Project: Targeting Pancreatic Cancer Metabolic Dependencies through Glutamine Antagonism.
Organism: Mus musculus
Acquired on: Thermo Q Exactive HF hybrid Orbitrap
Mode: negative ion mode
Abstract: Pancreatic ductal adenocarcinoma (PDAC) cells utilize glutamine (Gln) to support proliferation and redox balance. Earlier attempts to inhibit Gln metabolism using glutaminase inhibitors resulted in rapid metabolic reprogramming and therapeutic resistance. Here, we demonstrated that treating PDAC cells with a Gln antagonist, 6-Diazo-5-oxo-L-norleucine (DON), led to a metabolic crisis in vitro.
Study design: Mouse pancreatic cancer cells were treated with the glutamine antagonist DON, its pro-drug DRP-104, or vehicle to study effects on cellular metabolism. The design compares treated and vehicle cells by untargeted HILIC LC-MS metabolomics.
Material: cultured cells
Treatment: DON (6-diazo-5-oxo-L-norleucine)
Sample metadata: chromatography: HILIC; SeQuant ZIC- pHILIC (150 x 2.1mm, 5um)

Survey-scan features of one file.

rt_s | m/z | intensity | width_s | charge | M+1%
575 | 121.9157 | 3.8e4 | 7 | - | -
575 | 283.0674 | 3.7e4 | 14 | - | -
576 | 78.0009 | 3.5e4 | 13 | - | -
576 | 252.0674 | 3.4e4 | 22 | - | -
576 | 78.0116 | 2.6e4 | 17 | - | -
577 | 121.8715 | 3.6e4 | 9 | - | -
577 | 331.0646 | 3.0e4 | 21 | - | -
578 | 121.0282 | 8.7e4 | 69 | - | -
578 | 121.8916 | 4.1e4 | 8 | - | -
580 | 77.9989 | 3.0e4 | 6 | - | -
581 | 121.8930 | 4.2e4 | 20 | - | -
581 | 121.8689 | 3.4e4 | 6 | - | -
581 | 77.9983 | 3.2e4 | 5 | - | -
581 | 121.9122 | 3.1e4 | 5 | - | -
582 | 121.9129 | 3.0e4 | 6 | - | -
583 | 162.0397 | 4.8e4 | 14 | - | -
583 | 203.0914 | 3.0e4 | 14 | - | -
583 | 157.0501 | 2.9e4 | 15 | - | -
583 | 78.0229 | 2.8e4 | 8 | - | -
585 | 94.9958 | 9.6e4 | 8 | - | -
585 | 169.0973 | 8.5e4 | 45 | 1 | 9
585 | 241.0934 | 5.8e4 | 19 | 1 | 13
585 | 78.9578 | 2.9e4 | 49 | - | -
586 | 111.0185 | 5.0e4 | 20 | - | -
587 | 166.0153 | 6.6e4 | 8 | - | -
587 | 121.8930 | 4.0e4 | 19 | - | -
587 | 76.9569 | 2.9e4 | 9 | - | -
588 | 127.9834 | 1.1e5 | 10 | - | -
588 | 290.0872 | 9.1e4 | 18 | - | -
588 | 206.0459 | 7.0e4 | 45 | - | -
588 | 172.9168 | 3.9e4 | 10 | - | -
588 | 121.9166 | 3.1e4 | 5 | - | -
590 | 121.0282 | 9.0e4 | 11 | - | -
590 | 135.0010 | 6.8e4 | 13 | - | -
590 | 287.0513 | 5.3e4 | 18 | - | -
590 | 171.0768 | 5.3e4 | 17 | - | -
590 | 202.0711 | 3.9e4 | 13 | - | -
590 | 78.0230 | 2.8e4 | 6 | - | -
591 | 173.9566 | 1.2e5 | 42 | - | -
591 | 174.9541 | 5.6e4 | 31 | - | -
591 | 111.0188 | 5.2e4 | 18 | - | -
591 | 77.9999 | 2.8e4 | 15 | - | -
592 | 201.0757 | 2.7e4 | 40 | - | -
594 | 128.0349 | 1.2e5 | 26 | - | -
594 | 94.9961 | 1.2e5 | 30 | - | -
594 | 239.0026 | 7.0e4 | 11 | - | -
594 | 75.0076 | 6.5e4 | 14 | - | -
594 | 78.0232 | 2.7e4 | 14 | - | -
595 | 96.9761 | 1.2e5 | 66 | - | -
595 | 162.9590 | 4.0e4 | 23 | - | -
596 | 127.9822 | 1.3e5 | 14 | - | -
596 | 134.9998 | 8.1e4 | 10 | - | -
596 | 121.8944 | 3.7e4 | 10 | - | -
596 | 78.0008 | 3.1e4 | 11 | - | -
596 | 318.9483 | 2.9e4 | 32 | - | -
597 | 89.0415 | 6.1e4 | 16 | - | -
597 | 155.9454 | 3.9e4 | 59 | - | -
599 | 383.1129 | 1.2e5 | 14 | 1 | 13
599 | 205.8315 | 1.1e5 | 60 | - | -
599 | 166.0137 | 6.0e4 | 23 | - | -
599 | 207.8295 | 3.8e4 | 15 | - | -
599 | 91.0048 | 3.0e4 | 32 | - | -
600 | 121.8904 | 3.9e4 | 4 | - | -
601 | 71.0127 | 7.1e4 | 17 | - | -
601 | 121.8935 | 4.0e4 | 7 | - | -
601 | 91.0366 | 3.8e4 | 63 | - | -
601 | 152.9951 | 2.6e4 | 14 | - | -
602 | 203.8336 | 9.4e4 | 60 | - | -
602 | 168.0492 | 7.4e4 | 39 | - | -
602 | 113.0230 | 3.5e4 | 23 | - | -
602 | 242.0510 | 3.2e4 | 18 | - | -
602 | 121.8715 | 3.1e4 | 19 | - | -
604 | 94.9628 | 1.3e5 | 26 | - | -
604 | 127.9831 | 1.2e5 | 22 | - | -
604 | 283.0290 | 4.7e4 | 18 | - | -
604 | 77.9684 | 3.8e4 | 16 | - | -
604 | 121.8921 | 3.8e4 | 5 | - | -
604 | 361.0060 | 3.8e4 | 17 | - | -
604 | 167.0203 | 3.2e4 | 12 | - | -
604 | 292.8904 | 3.2e4 | 54 | 1 | 22
604 | 367.1038 | 3.0e4 | 13 | - | -
604 | 267.0242 | 2.9e4 | 12 | - | -
604 | 152.9942 | 2.8e4 | 13 | - | -
605 | 338.0030 | 1.0e5 | 12 | 1 | 8
605 | 344.1007 | 6.1e4 | 12 | 1 | 15
605 | 161.0449 | 3.0e4 | 29 | - | -
605 | 78.0211 | 2.9e4 | 10 | - | -
605 | 111.0076 | 2.8e4 | 18 | - | -
606 | 94.9623 | 1.3e5 | 18 | - | -
606 | 129.0121 | 8.6e4 | 40 | - | -
606 | 89.0415 | 5.1e4 | 13 | - | -
606 | 244.9722 | 5.0e4 | 14 | - | -
606 | 194.9390 | 5.0e4 | 46 | - | -
606 | 172.9152 | 4.4e4 | 28 | - | -
606 | 207.8292 | 3.5e4 | 65 | - | -
606 | 121.8678 | 3.4e4 | 8 | - | -
606 | 121.9132 | 3.3e4 | 9 | - | -
606 | 76.9564 | 3.2e4 | 22 | - | -
606 | 201.0870 | 3.0e4 | 17 | - | -
608 | 346.0545 | 5.5e4 | 16 | - | -
608 | 77.9979 | 3.1e4 | 6 | - | -
609 | 162.9592 | 3.5e4 | 9 | - | -
609 | 191.1044 | 2.9e4 | 10 | - | -
610 | 145.0608 | 9.7e4 | 11 | - | -
610 | 232.0928 | 4.1e4 | 30 | - | -
610 | 191.1026 | 3.4e4 | 14 | - | -
612 | 94.9962 | 1.2e5 | 8 | - | -
612 | 128.0351 | 1.1e5 | 13 | - | -
612 | 174.9537 | 6.8e4 | 45 | - | -
612 | 166.0922 | 6.6e4 | 6 | - | -
612 | 76.9809 | 3.4e4 | 9 | - | -
612 | 77.9999 | 2.7e4 | 9 | - | -
613 | 78.9657 | 3.6e4 | 20 | - | -
613 | 121.8928 | 3.5e4 | 10 | - | -
613 | 155.9461 | 3.4e4 | 45 | - | -
614 | 78.9578 | 8.7e4 | 15 | - | -
615 | 85.0282 | 7.3e4 | 25 | - | -
615 | 166.0150 | 6.9e4 | 26 | - | -
615 | 166.9742 | 4.5e4 | 13 | - | -
615 | 172.9164 | 4.1e4 | 12 | - | -
615 | 91.0370 | 3.0e4 | 20 | - | -
615 | 157.0501 | 2.9e4 | 17 | - | -
615 | 129.0057 | 2.6e4 | 38 | - | -
617 | 214.8319 | 7.9e4 | 9 | - | -
617 | 167.0569 | 7.0e4 | 6 | - | -
617 | 162.9590 | 4.9e4 | 15 | - | -
617 | 199.0003 | 4.7e4 | 13 | - | -
617 | 121.9154 | 2.9e4 | 4 | - | -
617 | 216.8295 | 2.7e4 | 35 | - | -
617 | 187.0600 | 2.6e4 | 56 | - | -
618 | 179.0553 | 1.8e5 | 25 | 1 | 5
618 | 121.0282 | 9.3e4 | 15 | - | -
618 | 212.8338 | 7.1e4 | 13 | - | -
618 | 181.0255 | 6.2e4 | 10 | - | -
618 | 147.0287 | 2.7e4 | 35 | - | -
619 | 223.7973 | 7.9e4 | 12 | - | -
619 | 221.7995 | 6.2e4 | 12 | - | -
619 | 225.7950 | 4.3e4 | 11 | - | -
619 | 121.8931 | 3.9e4 | 10 | - | -
620 | 127.8961 | 1.3e5 | 11 | - | -
620 | 243.0452 | 5.8e4 | 8 | - | -
620 | 89.0415 | 5.0e4 | 18 | - | -
620 | 408.1610 | 2.9e4 | 21 | - | -
620 | 78.0216 | 2.7e4 | 7 | - | -
622 | 129.0179 | 1.3e5 | 20 | - | -
622 | 223.0269 | 3.5e4 | 18 | - | -
622 | 121.8906 | 3.2e4 | 11 | - | -
622 | 162.9593 | 2.7e4 | 7 | - | -
625 | 370.1391 | 1.5e5 | 10 | - | -
625 | 94.9622 | 7.2e4 | 15 | - | -
625 | 239.0294 | 6.1e4 | 7 | - | -
625 | 134.8919 | 4.1e4 | 11 | - | -
626 | 115.0024 | 9.0e4 | 18 | - | -
626 | 167.8357 | 9.0e4 | 16 | - | -
626 | 224.0121 | 4.7e4 | 10 | - | -
626 | 399.1297 | 4.2e4 | 10 | - | -
626 | 121.8705 | 3.1e4 | 14 | - | -
626 | 487.5677 | 2.7e4 | 5 | - | -
628 | 360.0859 | 1.1e5 | 10 | 1 | 17
628 | 181.1138 | 8.2e4 | 15 | - | -
628 | 219.1024 | 6.2e4 | 10 | - | -
628 | 121.8685 | 5.1e4 | 5 | - | -
628 | 173.0444 | 3.2e4 | 13 | - | -
628 | 329.1231 | 3.1e4 | 21 | - | -
629 | 169.8331 | 1.4e5 | 13 | - | -
629 | 121.8911 | 8.0e4 | 10 | - | -
629 | 87.0074 | 6.3e4 | 10 | - | -
629 | 121.9134 | 5.5e4 | 7 | - | -
629 | 171.8303 | 5.2e4 | 14 | - | -
629 | 262.9951 | 4.9e4 | 8 | - | -
629 | 260.9969 | 4.4e4 | 8 | - | -
629 | 215.0559 | 4.0e4 | 8 | - | -
629 | 326.0636 | 3.5e4 | 8 | - | -
629 | 110.9744 | 3.4e4 | 20 | - | -
629 | 189.0757 | 3.1e4 | 34 | - | -
630 | 290.0872 | 1.8e5 | 10 | 1 | 10
630 | 219.1048 | 7.5e4 | 6 | - | -
630 | 71.0127 | 6.4e4 | 22 | - | -
630 | 208.9900 | 6.1e4 | 23 | - | -
630 | 77.9984 | 6.0e4 | 12 | - | -
630 | 132.8951 | 4.8e4 | 28 | - | -
630 | 358.1242 | 3.3e4 | 10 | - | -
630 | 229.0707 | 3.1e4 | 10 | - | -
630 | 192.0331 | 2.9e4 | 11 | - | -
631 | 209.0659 | 1.8e5 | 15 | 1 | 8
631 | 363.0216 | 1.5e5 | 16 | - | -
631 | 119.0337 | 1.3e5 | 12 | - | -
631 | 267.0340 | 1.1e5 | 10 | - | -
631 | 207.0674 | 9.5e4 | 9 | - | -
631 | 121.8916 | 7.1e4 | 10 | - | -
631 | 121.9135 | 7.0e4 | 8 | - | -
631 | 121.8690 | 7.0e4 | 6 | - | -
631 | 78.0222 | 6.3e4 | 17 | - | -
631 | 138.8588 | 4.9e4 | 42 | - | -
631 | 487.5594 | 4.1e4 | 11 | - | -
631 | 362.0254 | 3.7e4 | 17 | - | -
631 | 286.0441 | 3.2e4 | 11 | - | -
631 | 78.0324 | 3.0e4 | 14 | - | -
631 | 77.9871 | 2.9e4 | 29 | - | -
631 | 270.7972 | 2.9e4 | 14 | - | -
631 | 206.0712 | 2.8e4 | 9 | - | -
633 | 87.0075 | 1.7e5 | 19 | - | -
633 | 161.0557 | 1.2e5 | 9 | - | -
633 | 245.1135 | 1.1e5 | 14 | - | -
633 | 313.0397 | 1.1e5 | 11 | - | -
633 | 211.9304 | 9.9e4 | 13 | 1 | 15
633 | 131.0448 | 7.1e4 | 9 | - | -
633 | 134.8356 | 6.7e4 | 40 | - | -
633 | 212.9275 | 5.6e4 | 23 | - | -
633 | 146.0448 | 5.0e4 | 10 | - | -
633 | 371.0074 | 5.0e4 | 6 | - | -
633 | 188.0668 | 4.5e4 | 11 | - | -
633 | 96.9851 | 4.2e4 | 10 | - | -
633 | 268.8001 | 3.9e4 | 10 | - | -
633 | 170.0452 | 3.9e4 | 11 | - | -
633 | 312.0428 | 3.6e4 | 9 | - | -
633 | 244.9733 | 3.6e4 | 14 | - | -
633 | 202.0823 | 3.6e4 | 29 | - | -
633 | 284.9582 | 3.4e4 | 10 | - | -
633 | 220.0819 | 3.1e4 | 18 | - | -
633 | 361.9735 | 3.0e4 | 12 | - | -
633 | 152.8821 | 2.9e4 | 10 | - | -
633 | 249.0237 | 2.8e4 | 10 | - | -
633 | 421.9284 | 2.8e4 | 9 | - | -
633 | 370.0108 | 2.7e4 | 7 | - | -
633 | 363.9695 | 2.6e4 | 15 | - | -
634 | 174.9461 | 1.6e5 | 8 | - | -
634 | 329.9213 | 1.5e5 | 13 | - | -
634 | 287.9105 | 1.4e5 | 19 | - | -
634 | 406.9010 | 9.3e4 | 11 | 1 | 19
634 | 331.0708 | 8.9e4 | 12 | - | -
634 | 275.9343 | 7.4e4 | 14 | - | -
634 | 259.1040 | 7.1e4 | 13 | - | -
634 | 412.0708 | 5.9e4 | 11 | - | -
634 | 78.0203 | 5.4e4 | 12 | - | -
634 | 418.1105 | 5.4e4 | 23 | - | -
634 | 78.0098 | 5.0e4 | 21 | - | -
634 | 378.0962 | 5.0e4 | 9 | - | -
634 | 343.0498 | 4.1e4 | 19 | - | -
634 | 344.1087 | 3.7e4 | 10 | - | -
634 | 116.0704 | 3.5e4 | 26 | - | -
634 | 306.0118 | 3.5e4 | 16 | - | -
634 | 140.8714 | 2.8e4 | 7 | - | -
636 | 169.0971 | 1.6e5 | 19 | - | -
636 | 138.8740 | 1.1e5 | 10 | - | -
636 | 175.0715 | 9.4e4 | 10 | - | -
636 | 260.9173 | 7.5e4 | 13 | - | -
636 | 335.9009 | 7.3e4 | 13 | - | -
636 | 136.8762 | 6.8e4 | 13 | - | -
636 | 121.8896 | 6.7e4 | 5 | - | -
636 | 315.9041 | 5.9e4 | 12 | - | -
636 | 132.9450 | 5.3e4 | 20 | - | -
636 | 121.8670 | 5.1e4 | 12 | - | -
636 | 277.9303 | 4.2e4 | 14 | - | -
636 | 149.0441 | 4.1e4 | 11 | - | -
636 | 304.0148 | 4.0e4 | 15 | - | -
636 | 440.8709 | 3.5e4 | 10 | - | -
636 | 130.8877 | 3.0e4 | 11 | - | -
637 | 259.9199 | 1.2e5 | 13 | 1 | 16
637 | 346.8901 | 8.7e4 | 11 | - | -
637 | 366.8849 | 6.2e4 | 15 | - | -
637 | 78.0214 | 5.6e4 | 14 | - | -
637 | 396.8640 | 5.5e4 | 12 | - | -
637 | 380.9039 | 4.3e4 | 8 | - | -
637 | 245.9866 | 3.5e4 | 17 | - | -
637 | 128.8908 | 3.4e4 | 15 | - | -
637 | 348.8870 | 3.0e4 | 14 | - | -
639 | 96.9860 | 7.6e4 | 25 | - | -
639 | 130.8883 | 4.2e4 | 8 | - | -
639 | 199.9531 | 3.4e4 | 16 | - | -
640 | 197.9571 | 1.2e5 | 12 | - | -
640 | 96.9854 | 1.1e5 | 16 | - | -
640 | 252.9408 | 9.2e4 | 14 | 1 | 17
640 | 234.9300 | 8.0e4 | 14 | - | -
640 | 92.9428 | 6.5e4 | 14 | - | -
640 | 94.9403 | 4.6e4 | 14 | - | -
640 | 236.9273 | 4.0e4 | 11 | - | -
640 | 232.9874 | 3.9e4 | 14 | - | -
640 | 293.8901 | 3.7e4 | 15 | - | -
640 | 246.1256 | 3.5e4 | 15 | - | -
640 | 200.9500 | 3.0e4 | 11 | - | -
640 | 89.0406 | 3.0e4 | 19 | - | -
641 | 364.8880 | 1.5e5 | 12 | 1 | 18
641 | 370.8673 | 6.5e4 | 12 | - | -
641 | 96.9519 | 3.4e4 | 6 | - | -
641 | 142.9715 | 2.9e4 | 11 | - | -
641 | 286.9986 | 2.6e4 | 9 | - | -
643 | 154.9462 | 1.3e5 | 19 | - | -
643 | 234.9206 | 1.3e5 | 17 | - | -
643 | 310.9011 | 1.2e5 | 12 | 1 | 21
643 | 289.9076 | 5.9e4 | 19 | - | -
643 | 77.9973 | 5.8e4 | 14 | - | -
643 | 92.9435 | 4.3e4 | 15 | - | -
643 | 94.9410 | 3.0e4 | 15 | - | -
644 | 283.0287 | 1.5e5 | 13 | - | -
644 | 276.0564 | 5.5e4 | 26 | - | -
644 | 121.9108 | 5.3e4 | 22 | - | -
644 | 487.5530 | 4.4e4 | 16 | - | -
644 | 346.8773 | 4.3e4 | 9 | - | -
644 | 149.0449 | 2.9e4 | 27 | - | -
644 | 173.9569 | 2.7e4 | 12 | - | -
646 | 211.0005 | 1.5e5 | 9 | - | -
646 | 361.0060 | 1.1e5 | 10 | - | -
646 | 121.8891 | 1.1e5 | 7 | - | -
646 | 268.9005 | 1.0e5 | 21 | - | -
646 | 112.9841 | 7.9e4 | 15 | - | -
646 | 242.1495 | 7.5e4 | 13 | - | -
646 | 318.0092 | 6.8e4 | 9 | - | -
646 | 121.9119 | 6.3e4 | 7 | - | -
646 | 70.9449 | 6.1e4 | 13 | - | -
646 | 72.9419 | 5.6e4 | 13 | - | -
646 | 292.1648 | 5.2e4 | 13 | - | -
646 | 270.8976 | 4.8e4 | 19 | - | -
646 | 336.0210 | 3.7e4 | 6 | - | -
646 | 189.0872 | 3.5e4 | 16 | - | -
646 | 282.0327 | 3.4e4 | 11 | - | -
646 | 138.8594 | 3.3e4 | 26 | - | -
646 | 98.9838 | 2.7e4 | 19 | - | -
646 | 217.1180 | 2.7e4 | 12 | - | -
647 | 291.9811 | 1.2e5 | 10 | - | -
647 | 211.0826 | 1.1e5 | 11 | - | -
647 | 165.9781 | 9.4e4 | 41 | - | -
647 | 239.0764 | 8.9e4 | 25 | - | -
647 | 77.9977 | 7.9e4 | 9 | - | -
647 | 136.8903 | 7.5e4 | 17 | - | -
647 | 142.0245 | 6.9e4 | 22 | - | -
647 | 78.0092 | 6.6e4 | 10 | - | -
647 | 298.0275 | 4.3e4 | 13 | - | -
647 | 78.0325 | 4.3e4 | 30 | - | -
647 | 116.0341 | 3.9e4 | 19 | - | -
647 | 98.9477 | 3.9e4 | 22 | - | -
647 | 293.9772 | 3.6e4 | 10 | - | -
647 | 121.9353 | 3.6e4 | 19 | - | -
647 | 338.0187 | 3.5e4 | 6 | - | -
647 | 187.0966 | 3.3e4 | 15 | - | -
647 | 305.2475 | 3.1e4 | 28 | - | -
647 | 480.1193 | 3.0e4 | 13 | - | -
647 | 248.0702 | 2.9e4 | 19 | - | -
647 | 409.9853 | 2.6e4 | 10 | - | -
649 | 299.0237 | 1.8e5 | 11 | - | -
649 | 121.8904 | 1.3e5 | 10 | - | -
649 | 549.1733 | 1.2e5 | 10 | - | -
649 | 112.9843 | 1.1e5 | 17 | - | -
649 | 121.8686 | 1.1e5 | 20 | - | -
649 | 218.0772 | 1.1e5 | 18 | - | -
649 | 78.0205 | 6.6e4 | 14 | - | -
649 | 145.0492 | 6.3e4 | 24 | - | -
649 | 417.1780 | 5.5e4 | 16 | 1 | 23
649 | 350.0299 | 4.6e4 | 13 | - | -
649 | 607.1305 | 4.5e4 | 11 | - | -
649 | 77.9872 | 4.3e4 | 19 | - | -
649 | 131.0340 | 4.2e4 | 23 | - | -
649 | 78.0325 | 4.0e4 | 11 | - | -
649 | 551.1694 | 3.9e4 | 11 | - | -
649 | 221.0464 | 3.6e4 | 9 | - | -
649 | 98.9831 | 3.5e4 | 18 | - | -
649 | 152.8708 | 3.3e4 | 28 | - | -
649 | 121.9015 | 2.9e4 | 28 | - | -
649 | 294.1581 | 2.8e4 | 8 | - | -
649 | 105.0178 | 2.7e4 | 19 | - | -
650 | 121.8909 | 1.3e5 | 12 | - | -
650 | 121.9131 | 1.1e5 | 16 | - | -
650 | 102.0182 | 1.1e5 | 13 | - | -
650 | 77.9983 | 1.0e5 | 8 | - | -
650 | 282.0644 | 1.0e5 | 13 | - | -
650 | 75.0076 | 8.0e4 | 21 | - | -
650 | 121.8679 | 7.6e4 | 10 | - | -
650 | 131.0334 | 7.4e4 | 8 | - | -
650 | 78.0207 | 7.3e4 | 13 | - | -
650 | 132.8388 | 6.3e4 | 40 | - | -
650 | 78.0215 | 5.3e4 | 11 | - | -
650 | 274.1762 | 4.6e4 | 15 | - | -
650 | 78.0100 | 3.9e4 | 9 | - | -
650 | 159.0649 | 3.7e4 | 13 | - | -
650 | 121.9352 | 3.5e4 | 16 | - | -
650 | 121.8462 | 3.4e4 | 11 | - | -
650 | 168.0417 | 3.2e4 | 10 | - | -
650 | 260.9794 | 3.2e4 | 9 | - | -
650 | 154.8682 | 3.0e4 | 12 | - | -
650 | 609.1282 | 2.9e4 | 10 | - | -
650 | 78.0150 | 2.9e4 | 15 | - | -
650 | 142.0496 | 2.8e4 | 20 | - | -
652 | 162.8382 | 1.4e5 | 7 | - | -
652 | 177.0395 | 1.3e5 | 10 | - | -
652 | 383.0985 | 1.0e5 | 10 | - | -
652 | 169.8332 | 9.4e4 | 9 | - | -
652 | 117.0180 | 9.2e4 | 18 | - | -
652 | 307.0595 | 8.6e4 | 9 | - | -
652 | 171.0472 | 8.2e4 | 12 | - | -
652 | 77.9987 | 7.4e4 | 15 | - | -
652 | 487.5620 | 5.9e4 | 16 | - | -
652 | 181.0263 | 5.7e4 | 12 | - | -
652 | 124.9994 | 4.8e4 | 14 | - | -
652 | 111.0073 | 4.1e4 | 38 | - | -
652 | 171.8304 | 4.0e4 | 10 | - | -
652 | 121.8976 | 3.9e4 | 9 | - | -
652 | 806.2740 | 3.3e4 | 10 | - | -
652 | 167.0103 | 3.1e4 | 12 | - | -
652 | 176.0555 | 3.1e4 | 37 | - | -
652 | 164.8351 | 3.0e4 | 9 | - | -
